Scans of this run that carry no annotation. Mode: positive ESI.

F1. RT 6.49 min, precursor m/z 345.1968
m/z;rel_int
81.0723;78
105.0381;1000
106.0414;67
107.0923;61
121.1082;39
155.0744;89
160.9686;37
163.0563;43
163.0830;962
164.0869;111
197.0221;40
215.0319;65
224.0890;38
235.0433;112
247.0973;40
291.1075;63
343.2392;73

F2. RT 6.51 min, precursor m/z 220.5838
m/z;rel_int
56.9691;38
77.0414;131
93.0706;31
95.0534;90
96.0570;38
105.0388;816
117.0084;40
128.9889;37
129.0708;30
137.0838;28
149.0206;47
150.9940;29
160.9987;163
169.0087;41
171.0452;42
179.0109;467
180.0141;35
184.0072;34
197.0219;782
198.0245;73
199.0565;55
203.0682;54
215.0329;1000
216.0377;79
217.0878;90

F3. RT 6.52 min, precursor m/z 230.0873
m/z;rel_int
56.9687;18
77.0424;61
95.0531;107
105.0388;692
106.0410;38
117.0068;39
147.9906;17
160.9993;193
162.0027;11
166.0039;17
179.0103;349
184.0138;22
197.0221;753
198.0256;41
202.0236;11
215.0333;1000
216.0386;34
217.0876;12

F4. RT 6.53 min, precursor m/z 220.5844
m/z;rel_int
56.9673;21
77.0423;101
81.0749;19
95.0537;133
105.0394;586
106.0435;45
117.0068;29
127.0124;23
131.0104;20
133.1087;18
149.0165;28
150.9926;57
159.0439;20
161.0000;164
162.0021;22
179.0105;377
180.0093;17
197.0222;566
198.0256;47
199.0735;25
200.0840;18
203.0710;25
214.9878;26
215.0339;1000
216.0379;61
217.0867;46

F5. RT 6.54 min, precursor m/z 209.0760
m/z;rel_int
56.9680;48
77.0421;94
81.0734;55
84.9640;57
91.0564;31
95.0538;89
105.0397;1000
117.0048;84
147.0075;41
149.0667;178
161.0005;121
179.0126;235
181.0634;33
185.0595;66
197.0229;366
199.0744;50
203.0687;67

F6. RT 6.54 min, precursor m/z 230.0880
m/z;rel_int
56.9696;12
77.0426;92
95.0535;86
105.0393;749
106.0401;20
117.0064;29
160.9991;204
166.0042;17
179.0109;389
180.0156;12
184.0123;24
197.0228;659
198.0266;26
215.0342;1000
216.0376;39
217.0386;15
217.0863;22
227.1123;13

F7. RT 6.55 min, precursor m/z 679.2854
m/z;rel_int
335.2072;37
335.2350;22
337.1224;1000
337.2531;15
338.1253;212
339.1278;25
353.2176;38
365.1546;624
366.1579;150
367.1616;21
659.3577;14
676.4365;17
676.9387;11
677.3724;22
677.4419;14
677.4675;15

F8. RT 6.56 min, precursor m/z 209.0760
m/z;rel_int
77.0436;103
95.0538;130
105.0390;1000
106.0420;68
117.0071;68
119.0236;41
149.0231;37
149.0671;177
161.0004;170
179.0116;262
185.0566;61
189.0521;45
197.0225;459
203.0716;65

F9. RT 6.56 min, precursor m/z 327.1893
m/z;rel_int
81.0731;106
95.0556;65
95.0857;31
105.0385;1000
106.0436;45
109.1054;43
133.1103;31
161.0020;132
163.0840;166
164.0885;41
167.0967;58
179.0110;339
195.0908;51
197.0229;492
198.0265;71
205.0769;54
213.0895;34
215.0341;821
216.0383;63
217.0875;36
223.0849;64
227.1071;52
233.0411;45
245.1203;98
255.0666;33
259.1360;127
273.1619;37
313.1122;56

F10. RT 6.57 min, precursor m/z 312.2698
m/z;rel_int
69.0734;22
79.0576;35
81.0733;74
91.0580;24
95.0565;28
95.0906;50
105.0387;542
105.0725;49
107.0899;25
109.0699;27
109.1051;24
119.0921;45
121.1087;33
122.1043;22
123.1220;37
135.1261;25
147.1234;37
149.0679;1000
149.1400;36
161.1428;26
164.1519;40
178.1697;24
179.0114;50
197.0222;106
215.0331;128
246.2046;35
293.1963;48
294.2590;30

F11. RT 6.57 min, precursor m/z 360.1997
m/z;rel_int
77.0427;16
95.0545;27
105.0388;1000
106.0419;82
161.0001;20
163.0841;992
164.0877;103
179.0109;43
197.0222;76
215.0340;105

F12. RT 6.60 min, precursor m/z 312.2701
m/z;rel_int
81.0739;83
93.0751;39
95.0547;36
95.0917;65
105.0393;427
105.0761;24
107.0904;56
109.1056;43
119.0926;73
121.1083;38
123.1220;44
131.0911;20
133.1090;26
136.1224;18
145.1100;23
147.1247;29
149.0675;1000
149.1397;25
150.0726;24
150.1380;18
164.1532;57
197.0226;27
211.1061;20
215.0320;47
243.1049;22
246.2089;23
293.1922;66
294.2615;41

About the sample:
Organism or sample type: Homo sapiens
Acquired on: impact
This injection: extract: methanol-water (1:1); material: feces; method: C18 reverse phase, positive ESI, Bruker Maxis Impact; clinical group: type 1 diabetes
Title: SEED Grants - - Fecal
Keywords: GNPS, SEED Grants, Metabolomics, Fecal
Repository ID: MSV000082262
